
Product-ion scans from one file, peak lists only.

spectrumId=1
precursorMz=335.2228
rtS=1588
peak_mz,Abund
335.2229,1.00
273.2181,0.01
257.2123,0.01
256.2158,0.05
255.2117,0.21
244.2128,0.02
243.2112,0.07
187.1415,0.03
175.1499,0.01
149.1269,0.01
81.0730,0.01
//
